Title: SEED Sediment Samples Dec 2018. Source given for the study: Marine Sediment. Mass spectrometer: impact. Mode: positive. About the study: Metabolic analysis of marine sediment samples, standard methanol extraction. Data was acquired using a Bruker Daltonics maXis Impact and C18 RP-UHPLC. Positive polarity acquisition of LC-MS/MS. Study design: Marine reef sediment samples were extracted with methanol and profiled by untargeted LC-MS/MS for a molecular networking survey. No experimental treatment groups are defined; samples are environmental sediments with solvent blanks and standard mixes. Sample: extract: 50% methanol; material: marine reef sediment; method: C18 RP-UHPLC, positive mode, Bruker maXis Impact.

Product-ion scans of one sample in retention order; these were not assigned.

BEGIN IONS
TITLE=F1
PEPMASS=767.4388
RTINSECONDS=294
767.4403 100
764.9396 3
352.1997 3
351.2022 6
349.2039 3
217.1226 3
200.1345 4
199.1319 14
159.1016 3
END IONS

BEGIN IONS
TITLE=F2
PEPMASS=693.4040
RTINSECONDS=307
693.4038 100
691.3960 6
351.2065 7
213.1499 15
END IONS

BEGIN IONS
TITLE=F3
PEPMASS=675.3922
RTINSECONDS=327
675.3927 100
673.4075 3
672.3824 6
241.1782 5
END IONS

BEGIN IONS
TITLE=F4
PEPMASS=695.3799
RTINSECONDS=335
695.3780 100
693.4163 6
288.9201 4
END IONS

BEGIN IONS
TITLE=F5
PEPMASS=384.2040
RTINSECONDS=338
314.0680 5
284.1636 20
225.1071 4
166.0501 29
165.0654 6
154.1578 6
150.0269 8
149.0232 100
148.0399 21
137.1321 28
133.0285 7
121.0291 14
95.0860 12
81.0700 4
END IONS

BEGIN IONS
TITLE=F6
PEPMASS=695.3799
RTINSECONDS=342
695.3784 100
693.3708 4
323.2616 5
226.9538 4
133.0835 5
END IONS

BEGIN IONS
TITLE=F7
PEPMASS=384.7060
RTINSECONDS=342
331.1260 6
296.0593 7
285.1637 5
284.1633 30
175.0163 17
167.0537 4
166.0509 25
150.0254 13
149.0233 100
148.0376 14
138.1330 5
137.1319 15
121.0288 8
95.0840 4
END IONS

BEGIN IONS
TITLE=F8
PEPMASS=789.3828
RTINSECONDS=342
789.3840 100
END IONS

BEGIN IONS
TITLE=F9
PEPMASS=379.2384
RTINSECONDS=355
379.2371 13
319.2288 5
277.2223 5
258.1867 17
171.0633 7
137.1331 32
129.0535 6
127.0361 5
122.0610 30
105.0334 100
END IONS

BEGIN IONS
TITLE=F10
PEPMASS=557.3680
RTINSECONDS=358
557.3660 100
555.3472 9
347.1658 5
305.1591 2
303.1425 7
261.1302 3
259.1160 18
217.1030 3
215.0876 12
171.0647 4
149.0259 3
80.9489 2
END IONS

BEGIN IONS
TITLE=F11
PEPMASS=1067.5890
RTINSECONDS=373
1067.5859 100
902.5400 8
767.4189 4
766.4229 7
748.4067 7
603.3705 7
602.3643 14
584.3525 4
466.2321 9
449.2171 4
448.2221 8
302.1778 7
154.1568 4
137.1324 4
END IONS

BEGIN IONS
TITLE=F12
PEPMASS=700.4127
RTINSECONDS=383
700.4120 100
685.4034 6
656.7244 9
656.3800 14
656.0446 10
644.0192 14
427.2034 9
357.1399 7
308.2714 8
307.2652 24
177.1110 5
133.0827 7
127.0775 5
89.0611 6
END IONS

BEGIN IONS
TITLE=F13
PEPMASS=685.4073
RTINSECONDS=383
685.4035 100
683.7387 4
683.4000 3
641.3834 4
525.2814 6
427.2017 11
308.2701 5
307.2638 17
177.1122 4
END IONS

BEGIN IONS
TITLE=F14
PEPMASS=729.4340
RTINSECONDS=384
729.4288 100
727.7569 4
727.4147 3
715.1042 4
686.0726 7
685.7333 8
685.3996 7
604.3749 3
393.2080 3
308.2640 3
307.2658 8
245.2250 5
133.0867 5
81.0701 3
END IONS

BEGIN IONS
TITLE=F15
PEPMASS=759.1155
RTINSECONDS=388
759.1165 100
757.4362 31
755.4538 40
693.9177 29
307.2622 56
216.9227 27
END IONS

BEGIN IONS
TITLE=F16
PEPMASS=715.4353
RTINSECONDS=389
715.4348 100
712.9111 2
712.4273 3
691.0712 2
690.7346 2
690.4070 3
690.0754 2
675.3947 2
649.8915 2
308.2705 2
307.2633 9
177.1105 2
133.0857 3
89.0618 1
END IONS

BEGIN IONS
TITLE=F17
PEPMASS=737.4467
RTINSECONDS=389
737.4471 100
735.4401 2
735.1111 1
734.7690 3
734.4349 7
734.1010 3
671.4172 1
525.2867 2
427.2039 2
308.2683 2
307.2618 7
177.1105 1
133.0860 3
89.0610 2
END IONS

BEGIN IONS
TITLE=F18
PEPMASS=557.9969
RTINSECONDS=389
557.9946 100
556.3279 6
555.9890 8
537.2877 5
308.2671 4
307.2600 16
158.9652 5
133.0843 4
90.9747 5
80.9476 4
END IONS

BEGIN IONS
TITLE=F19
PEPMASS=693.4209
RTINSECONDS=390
693.4218 100
691.4057 2
691.0780 6
690.7415 12
690.4081 25
690.0765 12
675.7314 3
646.3795 3
646.0492 4
308.2674 4
307.2624 10
177.1130 2
133.0853 6
89.0600 3
END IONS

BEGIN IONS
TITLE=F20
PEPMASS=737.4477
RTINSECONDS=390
737.4464 100
735.4396 1
735.1023 2
734.7717 2
734.4353 5
734.1021 2
690.3998 1
671.9122 1
671.4077 1
308.2673 2
307.2621 9
177.1105 1
133.0850 3
89.0602 2
END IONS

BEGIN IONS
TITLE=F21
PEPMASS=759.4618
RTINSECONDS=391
759.4599 100
757.4547 1
756.9566 2
756.4521 2
734.4295 1
734.1009 1
693.9269 1
693.4240 1
308.2655 2
307.2623 10
221.1402 1
177.1116 1
133.0850 4
89.0598 1
END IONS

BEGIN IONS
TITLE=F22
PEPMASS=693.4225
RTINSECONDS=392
693.4204 100
691.4086 2
691.0792 5
690.7440 14
690.4097 20
690.0750 11
646.7171 2
646.3836 3
646.0429 2
308.2666 2
307.2631 12
177.1114 2
133.0857 4
89.0605 3
END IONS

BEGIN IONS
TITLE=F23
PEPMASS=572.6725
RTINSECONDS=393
572.6711 100
571.0027 5
570.3285 2
569.3203 5
493.2538 3
349.1809 3
308.2639 4
307.2637 12
189.0464 2
133.0859 9
95.0832 3
END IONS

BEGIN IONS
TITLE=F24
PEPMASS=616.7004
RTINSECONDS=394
616.6971 100
558.0145 14
540.0063 31
477.9885 8
475.9957 5
455.9889 8
415.9729 5
413.9770 4
393.9724 8
331.9518 4
308.2636 4
307.2635 9
133.0859 5
89.0603 4
END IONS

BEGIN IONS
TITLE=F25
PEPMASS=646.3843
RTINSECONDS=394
646.3824 100
644.0129 4
613.3333 2
603.0276 4
602.6935 5
602.3566 8
602.0247 8
569.3066 2
537.2869 2
307.2626 9
177.1147 3
133.0890 3
89.0606 3
END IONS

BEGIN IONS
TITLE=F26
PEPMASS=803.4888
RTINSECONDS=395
803.4858 100
801.4917 2
800.9907 3
800.4607 2
738.4573 1
737.9456 3
737.4501 3
308.2676 2
307.2622 14
226.9514 2
213.1834 3
133.0866 2
131.0710 1
89.0636 1
END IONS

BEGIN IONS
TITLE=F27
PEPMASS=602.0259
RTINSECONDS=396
602.0219 100
600.3574 22
583.3668 10
569.3054 10
558.3317 10
437.2425 10
419.2276 12
372.1609 10
371.1638 25
307.2600 13
262.9256 21
214.1907 10
213.1833 54
133.0869 12
END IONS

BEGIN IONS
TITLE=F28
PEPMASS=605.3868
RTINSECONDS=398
605.3884 100
603.3469 10
602.7011 3
602.3712 8
602.0270 4
262.9224 5
227.1959 5
200.9507 3
END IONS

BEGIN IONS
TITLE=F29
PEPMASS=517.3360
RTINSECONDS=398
517.3344 100
515.2927 15
227.2036 8
128.9514 5
89.0593 5
END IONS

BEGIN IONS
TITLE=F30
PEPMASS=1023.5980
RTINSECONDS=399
1023.5981 100
903.5566 4
902.5609 4
748.4059 8
705.4077 4
603.3652 4
602.3570 9
558.3735 5
466.2393 7
448.2224 4
302.1754 5
258.1874 9
137.1314 6
90.9767 3
END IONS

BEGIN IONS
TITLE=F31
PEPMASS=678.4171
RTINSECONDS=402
678.4161 100
675.4004 1
622.3696 1
621.3513 1
612.8783 1
612.3732 1
343.2263 1
308.2661 2
307.2627 7
258.1838 1
245.2313 1
177.1148 1
133.0867 2
89.0599 1
END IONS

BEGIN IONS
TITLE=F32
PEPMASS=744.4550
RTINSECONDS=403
744.4549 100
741.4323 3
679.4137 6
678.9149 10
678.4224 20
344.2245 4
343.2261 12
321.2370 2
307.2679 7
END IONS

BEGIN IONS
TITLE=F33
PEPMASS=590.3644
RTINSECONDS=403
590.3635 100
587.8593 1
587.3545 1
533.3080 1
308.2663 1
307.2639 6
177.1121 1
133.0865 1
89.0599 1
END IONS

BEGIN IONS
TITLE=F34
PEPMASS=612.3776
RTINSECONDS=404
612.3755 100
609.8749 1
609.3649 1
555.8154 1
555.3303 1
546.8392 1
546.3345 2
343.2228 1
308.2651 1
307.2619 5
133.0853 1
95.0857 1
89.0604 1
END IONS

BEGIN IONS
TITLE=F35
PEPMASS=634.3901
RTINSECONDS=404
634.3880 100
631.8813 2
631.3775 3
617.3869 1
569.3524 2
568.8514 4
568.3495 8
371.1556 1
355.2154 2
343.2196 1
308.2697 3
307.2641 5
137.1317 1
133.0873 2
END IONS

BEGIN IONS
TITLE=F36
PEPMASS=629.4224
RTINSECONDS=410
629.4217 100
228.2048 1
227.1991 5
133.0855 1
END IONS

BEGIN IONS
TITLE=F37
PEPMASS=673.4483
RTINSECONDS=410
673.4477 100
671.4168 1
607.8739 1
607.3668 1
228.2068 1
227.1996 4
200.9521 1
133.0868 1
89.0589 1
END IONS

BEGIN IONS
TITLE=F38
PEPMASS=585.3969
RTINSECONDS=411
585.3910 100
582.3547 2
558.0174 1
228.2020 6
227.2002 26
177.1115 1
133.0824 2
END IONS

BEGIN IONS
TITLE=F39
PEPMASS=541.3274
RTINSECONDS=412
541.3264 100
228.2043 2
227.2000 10
133.0855 1
89.0596 1
END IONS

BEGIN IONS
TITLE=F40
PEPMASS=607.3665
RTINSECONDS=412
607.3665 100
549.3020 1
542.3308 4
541.8274 11
541.3259 21
519.8119 2
519.3178 2
505.2850 1
498.3106 2
497.8022 4
497.2999 8
307.2618 2
228.2017 1
227.2009 9
END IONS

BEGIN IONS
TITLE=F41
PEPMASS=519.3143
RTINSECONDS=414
519.3141 100
517.3743 1
517.3203 1
516.8082 1
454.2746 1
453.7764 1
453.2733 4
431.2631 1
409.7516 1
409.2449 1
275.1490 1
257.1417 1
228.2036 4
227.2005 18
END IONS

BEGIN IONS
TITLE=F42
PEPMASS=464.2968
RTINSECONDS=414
377.2137 3
333.1878 3
289.1618 2
228.2035 17
227.2002 100
89.0600 3
END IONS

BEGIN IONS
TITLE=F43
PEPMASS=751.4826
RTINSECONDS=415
751.9442 1
751.8494 2
751.4832 100
END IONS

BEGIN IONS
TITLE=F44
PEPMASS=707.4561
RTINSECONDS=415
707.9042 1
707.8115 2
707.4568 100
END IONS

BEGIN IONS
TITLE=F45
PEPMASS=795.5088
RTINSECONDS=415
795.8865 1
795.5089 100
END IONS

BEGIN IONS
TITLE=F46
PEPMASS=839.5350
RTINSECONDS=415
839.5348 100
707.4575 1
END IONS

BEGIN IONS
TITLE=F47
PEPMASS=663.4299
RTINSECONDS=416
663.4309 100
463.2514 1
END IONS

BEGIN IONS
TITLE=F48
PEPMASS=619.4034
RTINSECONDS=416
619.4045 100
419.2258 1
END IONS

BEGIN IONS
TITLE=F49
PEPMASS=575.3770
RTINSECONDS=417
575.3782 100
375.1994 1
END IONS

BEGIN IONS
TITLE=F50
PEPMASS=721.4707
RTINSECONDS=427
721.4710 100
310.9204 1
158.9635 1
END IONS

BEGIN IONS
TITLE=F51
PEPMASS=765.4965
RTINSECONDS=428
765.4944 100
763.4627 22
763.1161 6
762.5156 3
288.9203 4
226.9526 5
158.9607 4
END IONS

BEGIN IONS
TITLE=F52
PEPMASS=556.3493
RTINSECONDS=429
556.3494 100
554.3309 6
553.3297 11
227.2008 20
226.9486 9
216.9211 11
158.9650 10
90.9747 6
END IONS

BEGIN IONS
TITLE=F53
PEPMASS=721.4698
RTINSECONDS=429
721.4731 100
719.4336 22
310.9264 6
307.2637 4
216.9193 4
174.9598 4
133.0851 6
END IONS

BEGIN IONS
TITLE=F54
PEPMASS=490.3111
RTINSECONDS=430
490.3104 100
488.3287 8
487.3211 15
265.0782 4
147.1176 2
137.1301 3
133.0856 3
END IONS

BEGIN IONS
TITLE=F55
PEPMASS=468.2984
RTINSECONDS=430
468.2979 100
227.1987 2
80.9476 2
END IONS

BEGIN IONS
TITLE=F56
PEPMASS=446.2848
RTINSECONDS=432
446.2852 100
444.3376 5
444.2828 4
443.3332 16
443.2948 18
END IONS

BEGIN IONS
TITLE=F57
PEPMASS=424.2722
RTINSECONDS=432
424.2716 100
324.3250 6
END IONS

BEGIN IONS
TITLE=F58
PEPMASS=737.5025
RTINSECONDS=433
737.5026 100
694.7449 1
END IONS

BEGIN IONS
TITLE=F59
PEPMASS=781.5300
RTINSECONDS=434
781.5278 100
779.4658 2
778.9531 2
739.1137 5
738.7706 5
738.4338 5
738.0988 3
649.4481 2
307.2621 4
304.9165 2
303.2305 2
226.9487 4
158.9624 3
133.0826 3
END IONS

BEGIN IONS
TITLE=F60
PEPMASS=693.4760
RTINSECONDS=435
693.4763 100
691.3973 1
656.3975 1
650.7177 1
650.3767 2
650.0457 2
307.2650 3
226.9495 3
216.9248 2
158.9648 1
133.0901 1
END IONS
